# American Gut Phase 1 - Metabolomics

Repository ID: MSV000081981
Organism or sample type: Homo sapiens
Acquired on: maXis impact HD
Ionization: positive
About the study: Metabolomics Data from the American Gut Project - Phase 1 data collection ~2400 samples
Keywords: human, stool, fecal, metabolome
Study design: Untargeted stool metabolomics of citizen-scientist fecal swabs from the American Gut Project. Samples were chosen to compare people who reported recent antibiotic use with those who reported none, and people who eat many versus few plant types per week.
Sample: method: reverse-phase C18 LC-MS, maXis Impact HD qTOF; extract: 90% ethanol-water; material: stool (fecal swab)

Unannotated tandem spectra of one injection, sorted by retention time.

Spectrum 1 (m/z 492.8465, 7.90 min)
m/z (Th)     Abund
492.852      3.1
312.297      20.5
311.295      100.0
297.277      3.2
267.269      3.1
177.112      10.8
133.084      19.3
89.059       14.1

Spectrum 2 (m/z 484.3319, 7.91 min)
m/z (Th)     Abund
313.301      3.6
312.297      25.5
311.295      100.0
267.268      5.6
177.110      4.7
166.092      3.4
133.086      6.6
97.101       4.9
89.059       5.3
85.099       3.5

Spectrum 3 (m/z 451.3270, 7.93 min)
m/z (Th)     Abund
313.300      5.6
312.297      28.2
311.295      100.0
311.236      6.1
267.268      5.8
177.109      13.4
134.092      6.0
133.087      37.5
131.069      5.2
89.060       17.3

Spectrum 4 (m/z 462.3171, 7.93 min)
m/z (Th)     Abund
313.311      8.3
312.296      16.1
311.294      100.0
267.265      12.2
177.112      7.2
133.087      29.6
95.086       8.0
89.060       13.2
85.103       15.6
81.069       11.0

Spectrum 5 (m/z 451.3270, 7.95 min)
m/z (Th)     Abund
312.295      12.3
311.296      100.0
267.269      7.2
183.179      7.1
178.115      5.4
177.113      23.1
155.098      4.7
133.086      18.7
89.059       38.0
85.101       4.2

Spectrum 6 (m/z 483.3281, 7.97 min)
m/z (Th)     Abund
483.332      100.0
481.546      9.1
481.345      13.2
444.768      7.3
442.273      4.6
383.704      5.1
267.274      4.9
134.103      4.0
116.085      5.4
115.111      4.3

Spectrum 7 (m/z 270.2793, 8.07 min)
m/z (Th)     Abund
270.281      100.0
266.052      11.2
123.118      7.6
100.120      5.5

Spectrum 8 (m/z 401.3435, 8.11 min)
m/z (Th)     Abund
401.344      100.0
384.330      10.9
383.331      15.9
372.729      12.5
365.316      13.7
311.301      10.6
281.249      9.0
173.070      9.7
157.101      10.6
105.072      10.6

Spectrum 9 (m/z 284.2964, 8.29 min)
m/z (Th)     Abund
284.297      100.0
282.273      7.8
238.106      9.2
224.928      12.3
133.089      13.1
113.059      5.3
107.085      5.0
89.065       6.4
84.084       7.0
83.086       6.1

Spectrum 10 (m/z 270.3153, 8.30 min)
m/z (Th)     Abund
270.318      100.0
231.116      5.9
210.151      4.8
203.144      5.7
113.092      5.9
102.098      5.3

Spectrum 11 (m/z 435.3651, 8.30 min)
m/z (Th)     Abund
435.366      4.7
390.352      6.7
295.263      4.5
283.268      6.1
267.168      4.7
213.005      4.6
197.987      4.3
179.045      3.9
164.985      6.1
98.985       100.0

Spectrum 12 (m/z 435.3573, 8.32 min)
m/z (Th)     Abund
433.295      5.1
431.451      5.1
394.286      4.6
393.302      24.3
227.194      4.8
188.099      5.3
133.085      5.6
121.017      4.5
117.087      6.3
98.984       100.0

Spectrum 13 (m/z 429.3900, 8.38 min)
m/z (Th)     Abund
427.311      6.4
411.365      8.6
394.374      4.4
393.374      29.2
267.271      4.4
128.110      5.7
127.112      44.9
110.106      16.6
109.100      100.0
81.069       17.0

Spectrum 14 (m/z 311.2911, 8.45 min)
m/z (Th)     Abund
311.295      100.0
309.313      3.8
269.113      3.0
251.185      3.4
249.148      3.0
165.105      2.6
137.136      2.9
97.065       3.8
85.104       3.4
83.086       3.2

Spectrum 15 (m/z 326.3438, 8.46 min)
m/z (Th)     Abund
324.320      10.8
285.306      12.1
284.293      100.0
284.246      5.1
267.179      4.9
229.192      5.5
201.166      4.9
150.149      5.9
83.085       5.7
75.057       5.9

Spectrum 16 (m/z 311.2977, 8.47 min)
m/z (Th)     Abund
311.295      100.0
275.152      7.3
253.165      5.4
171.116      8.0
99.041       5.4

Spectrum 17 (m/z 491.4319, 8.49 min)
m/z (Th)     Abund
491.436      64.2
312.299      41.4
311.294      100.0
255.236      9.1
239.147      37.7
195.129      9.1
177.118      9.6
133.084      22.8
89.060       56.6
85.102       15.9

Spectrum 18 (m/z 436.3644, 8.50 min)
m/z (Th)     Abund
293.718      4.9
268.171      7.3
227.200      6.7
181.979      5.1
178.998      5.8
153.160      6.0
138.124      5.3
100.989      6.2
98.983       100.0
80.975       9.8

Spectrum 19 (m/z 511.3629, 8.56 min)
m/z (Th)     Abund
511.363      100.0
509.584      2.6
509.330      2.4
508.585      5.5
391.371      2.4
256.261      2.7
228.203      2.8
157.089      2.2
117.093      3.4
84.085       2.4

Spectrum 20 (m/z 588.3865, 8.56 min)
m/z (Th)     Abund
588.392      100.0
585.904      11.8
585.427      19.7
311.295      28.7
255.236      11.4
233.177      17.6
228.204      12.4
227.200      69.0
117.090      29.4
115.110      17.1

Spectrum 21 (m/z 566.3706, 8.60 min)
m/z (Th)     Abund
566.373      100.0
564.450      7.7
563.900      4.7
541.371      5.5
312.297      4.7
311.294      17.7
310.311      6.7
227.202      27.0
199.130      4.4
133.087      4.7

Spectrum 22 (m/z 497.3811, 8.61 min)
m/z (Th)     Abund
497.381      100.0
495.570      7.8
494.563      20.2
377.387      1.4
311.314      1.2
207.211      1.3
160.074      1.9
111.121      1.4
98.983       1.3
97.105       1.3

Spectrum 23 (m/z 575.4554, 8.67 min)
m/z (Th)     Abund
575.462      5.1
559.473      8.2
558.462      4.6
557.453      11.5
339.322      6.8
311.293      4.7
228.203      18.0
227.200      100.0
200.173      12.9
199.169      93.4

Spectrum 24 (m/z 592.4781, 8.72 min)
m/z (Th)     Abund
592.483      62.2
311.300      11.4
310.298      7.5
256.232      17.8
255.230      100.0
227.199      49.2
199.168      31.4
172.139      7.0
171.137      92.1
117.091      6.4

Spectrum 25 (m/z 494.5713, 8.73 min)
m/z (Th)     Abund
494.564      100.0
332.357      5.8
233.228      4.0
227.196      4.7
196.169      4.9
168.090      4.3
156.987      5.0
138.978      4.6
133.085      3.9
98.982       11.5

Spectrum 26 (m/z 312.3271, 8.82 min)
m/z (Th)     Abund
312.323      100.0
310.347      4.1
310.310      18.9
294.315      5.3
219.024      6.2
150.137      5.0
131.975      4.3
97.099       7.4

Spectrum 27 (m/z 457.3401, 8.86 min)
m/z (Th)     Abund
457.345      100.0
321.181      5.7
313.276      7.1
289.157      7.9
176.076      6.8
171.016      7.9
160.084      11.3
141.124      6.8
130.066      6.8
103.072      5.7

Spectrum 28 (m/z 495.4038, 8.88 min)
m/z (Th)     Abund
493.557      8.8
435.357      24.6
425.669      8.0
267.177      26.8
195.143      6.0
191.116      6.8
122.010      6.6
116.998      10.8
98.984       100.0
89.061       6.4

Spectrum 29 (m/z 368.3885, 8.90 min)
m/z (Th)     Abund
368.391      100.0
335.210      7.6
331.260      7.6
284.295      15.9
240.186      8.6
206.099      10.2
185.110      10.2
183.194      8.9
144.139      10.5
125.097      13.1

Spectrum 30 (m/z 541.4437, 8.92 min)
m/z (Th)     Abund
541.441      94.5
539.428      100.0
539.180      12.3
538.537      16.0
523.485      11.3
483.236      9.9
313.270      13.3
299.299      14.7
206.194      9.2
178.123      10.6

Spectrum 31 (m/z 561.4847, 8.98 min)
m/z (Th)     Abund
561.479      11.4
559.471      100.0
559.367      11.0
310.315      24.8
283.264      11.0
282.280      17.7
279.232      52.7
151.149      8.1
147.117      10.5
124.086      22.7

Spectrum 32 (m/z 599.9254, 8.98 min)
m/z (Th)     Abund
598.255      21.6
597.435      99.4
574.433      29.9
255.232      100.0
228.202      27.0
227.195      71.2
109.101      24.5
101.059      27.0
89.061       44.3
87.042       25.1

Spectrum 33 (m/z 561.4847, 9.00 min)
m/z (Th)     Abund
559.474      100.0
559.384      59.4
310.310      43.2
282.278      35.0
281.286      12.8
280.235      24.6
279.233      56.5
137.136      11.6
131.085      12.8
124.087      30.2

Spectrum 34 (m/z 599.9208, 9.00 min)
m/z (Th)     Abund
599.923      64.2
597.436      44.8
580.442      28.4
321.241      46.3
255.236      100.0
228.202      27.6
227.199      87.3
199.170      45.5
126.091      37.3
117.090      28.4

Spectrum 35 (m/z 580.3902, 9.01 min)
m/z (Th)     Abund
580.393      100.0
562.515      10.5
561.489      18.9
560.475      9.7
548.536      12.2
279.233      14.2
255.226      15.0
227.198      17.2
98.988       14.6
81.072       10.8

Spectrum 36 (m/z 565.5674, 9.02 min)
m/z (Th)     Abund
565.570      100.0
328.336      7.5
327.340      12.6
311.312      16.1
310.312      66.5
309.325      13.4
283.282      8.5
282.280      56.0
281.294      9.5
117.092      6.7

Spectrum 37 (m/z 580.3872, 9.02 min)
m/z (Th)     Abund
580.388      100.0
559.471      13.0
548.528      6.0
277.215      8.3
256.237      6.4
255.231      21.8
227.205      8.1
178.126      6.0
117.090      5.5
98.986       9.7

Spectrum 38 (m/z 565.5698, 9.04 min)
m/z (Th)     Abund
565.565      98.8
327.336      27.7
311.312      31.2
310.309      50.2
309.328      19.5
299.306      13.2
283.282      33.4
282.279      100.0
281.295      12.9
117.091      9.1

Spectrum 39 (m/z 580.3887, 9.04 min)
m/z (Th)     Abund
580.386      100.0
577.908      10.7
564.532      7.7
559.479      14.6
324.289      8.3
295.228      9.3
277.221      12.5
268.168      9.7
255.233      19.7
227.200      10.1

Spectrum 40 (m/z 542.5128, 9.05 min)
m/z (Th)     Abund
542.520      100.0
539.424      15.7
525.511      15.2
524.507      61.8
522.486      17.1
270.277      41.0
254.248      18.5
233.177      13.8
121.099      9.6
117.083      11.2

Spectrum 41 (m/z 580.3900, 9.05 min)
m/z (Th)     Abund
580.390      100.0
560.489      19.9
559.484      22.4
546.512      16.4
295.225      40.7
282.276      19.3
277.215      25.4
179.146      23.2
109.103      15.3
98.982       17.7

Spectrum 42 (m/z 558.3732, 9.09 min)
m/z (Th)     Abund
558.380      100.0
542.490      20.3
538.514      10.9
429.343      10.7
264.275      11.7
264.207      12.7
255.233      26.0
124.086      49.1
116.993      11.4
98.987       12.4

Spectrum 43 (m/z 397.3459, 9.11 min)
m/z (Th)     Abund
397.349      100.0
379.346      7.1
189.121      7.1
171.128      8.4
147.116      7.4
123.079      12.3
109.066      14.4
107.089      10.4
97.098       13.1
97.063       13.4

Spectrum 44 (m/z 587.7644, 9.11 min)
m/z (Th)     Abund
504.953      9.2
326.274      11.8
274.116      8.9
233.173      17.4
175.133      100.0
157.132      7.7
146.110      7.2
117.091      34.5
108.087      8.0
99.080       10.6

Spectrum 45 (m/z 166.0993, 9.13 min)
m/z (Th)     Abund
166.098      100.0
149.072      2.7
139.044      2.7
125.111      3.8
125.078      8.5
124.087      57.9
121.053      2.3
84.082       2.4
84.046       2.2

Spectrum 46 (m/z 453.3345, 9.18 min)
m/z (Th)     Abund
453.331      60.5
450.411      16.1
435.364      10.0
188.037      13.1
187.040      100.0
173.115      13.4
155.104      14.1
109.101      10.0
98.985       19.9
85.094       11.3

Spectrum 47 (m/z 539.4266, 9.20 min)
m/z (Th)     Abund
539.428      100.0
537.536      17.4
537.410      6.0
536.520      4.3
536.477      6.0
524.503      5.0
299.310      4.7
283.279      8.6
282.283      22.1
111.115      4.8

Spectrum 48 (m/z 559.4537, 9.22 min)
m/z (Th)     Abund
542.492      3.9
283.261      17.0
279.229      5.0
256.236      3.8
255.230      6.3
228.203      18.8
227.201      100.0
199.168      8.9
171.140      4.6
124.087      8.6

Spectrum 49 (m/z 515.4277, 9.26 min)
m/z (Th)     Abund
255.231      4.9
228.206      18.8
227.201      100.0

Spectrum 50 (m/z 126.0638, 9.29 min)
m/z (Th)     Abund
126.066      100.0
124.084      12.9
116.971      5.9
109.049      4.6
86.060       7.7
84.079       5.0
84.063       9.0
84.042       6.6

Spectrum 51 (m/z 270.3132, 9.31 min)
m/z (Th)     Abund
270.315      100.0
228.260      2.9
226.111      3.6
197.094      2.9
99.115       3.3

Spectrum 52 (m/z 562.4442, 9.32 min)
m/z (Th)     Abund
562.451      62.5
559.382      28.3
544.508      17.7
515.321      12.9
310.309      99.4
284.293      12.3
282.278      100.0
281.297      17.1
126.064      20.3
124.087      12.9

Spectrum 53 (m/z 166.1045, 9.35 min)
m/z (Th)     Abund
148.088      3.9
144.959      4.2
143.175      3.2
125.083      8.7
125.068      8.2
124.087      100.0
120.082      3.2
84.043       12.1
83.059       11.1

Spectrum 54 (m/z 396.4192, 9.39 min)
m/z (Th)     Abund
396.422      100.0
394.210      13.4
323.281      4.8
256.265      8.2
243.230      4.3
200.198      9.5
172.171      7.0
125.134      8.2
109.063      16.5
83.087       7.7

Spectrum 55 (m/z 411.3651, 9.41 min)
m/z (Th)     Abund
409.342      66.0
409.216      78.8
370.258      74.5
237.170      72.4
191.190      68.1
169.063      70.2
150.135      68.1
109.065      100.0
97.098       70.2
83.049       63.8

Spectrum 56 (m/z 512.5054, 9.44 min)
m/z (Th)     Abund
512.499      80.0
510.355      13.8
495.503      56.2
494.500      100.0
288.290      20.3
271.282      12.9
270.276      61.2
256.270      22.1
252.272      34.7
242.248      37.4

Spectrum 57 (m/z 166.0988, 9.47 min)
m/z (Th)     Abund
166.096      100.0
150.067      4.4
148.110      2.5
148.089      5.9
125.072      9.4
124.087      70.7
106.060      2.5
84.058       3.2
83.059       2.3
80.050       2.7

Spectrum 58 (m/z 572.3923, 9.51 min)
m/z (Th)     Abund
572.389      100.0
570.540      6.1
569.392      7.2
569.315      12.9
534.519      6.8
435.297      6.3
227.200      15.6
159.146      6.3
135.081      7.0
97.102       5.9

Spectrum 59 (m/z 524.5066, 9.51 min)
m/z (Th)     Abund
522.598      32.6
508.513      4.6
507.497      30.8
507.452      5.0
506.487      27.1
490.527      5.0
282.278      6.4
265.270      17.3
264.269      100.0
252.266      11.9

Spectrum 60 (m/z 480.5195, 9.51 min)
m/z (Th)     Abund
480.516      100.0
437.357      5.1
415.020      4.6
357.059      6.4
311.133      10.6
285.303      4.4
256.264      10.6
228.227      9.6
194.123      9.0
167.181      4.8

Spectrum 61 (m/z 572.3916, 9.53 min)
m/z (Th)     Abund
572.391      100.0
570.540      19.9
569.476      22.4
569.424      11.6
569.310      19.7
557.511      11.4
312.244      15.2
284.300      10.8
266.283      13.3
227.202      16.9

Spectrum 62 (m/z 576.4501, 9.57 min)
m/z (Th)     Abund
574.384      55.7
573.366      100.0
555.536      42.8
378.245      45.7
334.231      42.8
298.312      37.1
211.162      38.6
190.927      50.0
137.093      38.6
107.086      47.1

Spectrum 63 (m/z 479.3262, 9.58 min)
m/z (Th)     Abund
479.325      79.1
460.379      8.1
459.285      11.0
436.370      7.6
243.293      8.1
163.150      8.6
157.088      9.1
124.938      13.3
116.993      7.8
98.985       100.0

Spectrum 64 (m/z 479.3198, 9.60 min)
m/z (Th)     Abund
479.321      100.0
431.343      5.2
311.135      8.9
311.099      8.9
267.174      9.4
213.140      7.4
167.073      11.8
125.095      7.1
115.078      5.4
98.984       46.8

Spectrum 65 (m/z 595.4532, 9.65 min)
m/z (Th)     Abund
595.456      100.0
593.530      36.2
593.412      7.7
592.853      4.5
592.533      29.2
591.368      4.5
587.357      6.6
527.410      5.1
291.124      4.7
230.156      4.3

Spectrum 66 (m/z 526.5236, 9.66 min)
m/z (Th)     Abund
526.519      100.0
523.610      14.4
509.519      23.7
509.417      20.3
508.504      46.7
284.295      13.7
270.279      19.6
266.282      17.2
242.245      18.2
123.115      14.4

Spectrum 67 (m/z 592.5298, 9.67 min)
m/z (Th)     Abund
592.532      100.0
590.471      41.6
590.378      15.8
589.461      15.2
589.380      20.5
547.463      9.6
349.236      9.9
327.175      11.2
286.153      9.3
212.171      8.7

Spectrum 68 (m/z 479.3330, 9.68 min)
m/z (Th)     Abund
477.435      18.4
435.368      23.7
431.109      17.1
311.136      44.7
268.171      20.4
267.171      21.1
151.012      15.1
124.936      36.2
98.984       100.0
87.045       16.4

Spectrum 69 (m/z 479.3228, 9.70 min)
m/z (Th)     Abund
479.324      100.0
438.360      4.5
435.346      8.6
432.345      4.7
413.289      4.9
312.159      6.7
304.257      4.3
267.175      7.1
207.106      7.1
98.985       20.8

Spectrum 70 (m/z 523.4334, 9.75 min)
m/z (Th)     Abund
523.429      37.2
509.517      11.0
508.504      100.0
490.497      17.5
480.323      11.9
479.328      16.6
284.281      13.5
270.283      29.7
252.270      22.2
242.244      34.1

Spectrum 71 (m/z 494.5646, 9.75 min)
m/z (Th)     Abund
494.559      100.0
477.484      7.1
452.462      6.1
435.380      4.4
302.033      9.8
187.034      6.8
133.087      7.8
124.081      4.4
123.118      5.4
98.983       12.4

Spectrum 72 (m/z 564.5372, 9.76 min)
m/z (Th)     Abund
564.539      74.9
562.322      100.0
561.322      43.8
547.531      40.9
546.524      83.1
326.263      22.2
310.302      31.0
302.300      24.6
284.293      50.9
266.291      43.3

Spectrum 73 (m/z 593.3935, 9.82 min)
m/z (Th)     Abund
593.399      26.1
591.475      24.1
591.350      4.6
590.725      4.0
590.476      100.0
590.396      14.2
349.267      6.0
310.305      5.6
301.122      4.3
227.195      4.0

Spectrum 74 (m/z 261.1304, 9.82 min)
m/z (Th)     Abund
261.131      100.0
221.103      6.0
162.131      5.3
160.096      4.8
153.072      5.3

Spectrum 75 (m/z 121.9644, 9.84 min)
m/z (Th)     Abund
122.094      30.1
122.068      98.8
121.966      100.0

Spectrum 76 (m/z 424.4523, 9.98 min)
m/z (Th)     Abund
424.447      100.0
422.386      12.5
422.353      6.1
407.971      6.1
270.278      5.3
256.270      9.8
228.235      5.6
173.173      5.3
172.169      7.4
147.119      8.8

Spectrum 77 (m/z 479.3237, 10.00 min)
m/z (Th)     Abund
479.324      100.0
476.324      3.3
335.020      2.7
322.395      5.5
311.134      9.0
228.210      2.7
227.200      3.2
206.902      3.8
124.939      5.3
98.982       11.5

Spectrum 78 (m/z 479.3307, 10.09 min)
m/z (Th)     Abund
479.324      100.0
477.312      4.8
476.335      3.1
330.133      3.0
311.125      3.2
272.067      4.1
267.170      7.4
240.966      6.1
167.075      2.6
124.945      7.3

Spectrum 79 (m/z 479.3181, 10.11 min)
m/z (Th)     Abund
479.324      100.0
477.300      4.8
394.430      4.2
329.147      8.0
322.116      3.3
311.131      8.2
240.986      3.0
215.890      5.3
168.035      3.3
98.984       13.7

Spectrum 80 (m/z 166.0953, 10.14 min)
m/z (Th)     Abund
166.098      100.0
148.090      8.8
136.153      2.7
125.088      9.1
124.086      77.2
123.092      2.7
85.049       3.1
84.043       2.4

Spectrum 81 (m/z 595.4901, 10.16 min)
m/z (Th)     Abund
595.492      100.0
591.465      8.2
588.192      10.1
553.292      8.5
479.339      9.1
362.929      8.8
259.006      12.8
190.903      8.2
131.905      10.7
118.970      7.9

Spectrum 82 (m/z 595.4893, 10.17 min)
m/z (Th)     Abund
595.488      100.0
593.618      13.4
593.569      6.7
593.474      48.8
592.868      7.3
592.481      7.3
592.353      7.6
581.950      9.6
567.808      7.3
460.440      10.2

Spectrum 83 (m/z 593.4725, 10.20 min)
m/z (Th)     Abund
593.476      100.0
591.409      8.4
591.343      5.5
590.549      15.5
590.424      6.1
327.227      9.0
305.257      5.5
291.238      6.3
274.115      5.5
186.214      6.1

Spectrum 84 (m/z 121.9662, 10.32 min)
m/z (Th)     Abund
122.100      57.5
122.082      34.0
122.071      27.7
121.967      100.0
121.066      25.5

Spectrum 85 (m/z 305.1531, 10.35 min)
m/z (Th)     Abund
303.240      24.5
303.143      100.0
214.991      17.5
213.234      18.9
212.807      18.2
212.239      44.1
190.022      14.0
168.037      41.3
161.067      20.3
91.055       14.0

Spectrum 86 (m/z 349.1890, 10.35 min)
m/z (Th)     Abund
347.172      100.0
339.211      66.0
247.163      54.0
228.023      70.0
190.905      44.0

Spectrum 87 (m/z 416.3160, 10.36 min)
m/z (Th)     Abund
416.320      100.0
368.930      7.0
349.183      10.1
346.852      9.6
341.279      12.7
184.125      7.8
162.144      9.1
147.120      7.3
133.107      7.3
131.061      7.8

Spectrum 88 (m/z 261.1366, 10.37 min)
m/z (Th)     Abund
217.107      88.9
215.038      70.4
189.102      92.6
90.978       100.0

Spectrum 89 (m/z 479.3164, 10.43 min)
m/z (Th)     Abund
479.322      100.0
477.420      5.1
476.482      7.6
449.357      4.8
432.336      4.6
340.956      10.1
283.256      4.8
176.937      4.8
124.088      6.6
79.056       7.8

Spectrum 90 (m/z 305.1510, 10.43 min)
m/z (Th)     Abund
303.143      62.1
282.971      34.8
262.044      40.9
258.006      48.5
257.269      59.1
222.136      33.3
190.022      100.0
189.014      48.5
167.013      51.5
151.010      33.3

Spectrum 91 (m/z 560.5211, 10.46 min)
m/z (Th)     Abund
560.524      100.0
558.383      8.6
557.547      4.7
523.258      4.7
515.346      6.8
479.321      4.7
457.280      4.2
419.221      4.6
394.255      4.2
319.314      4.6
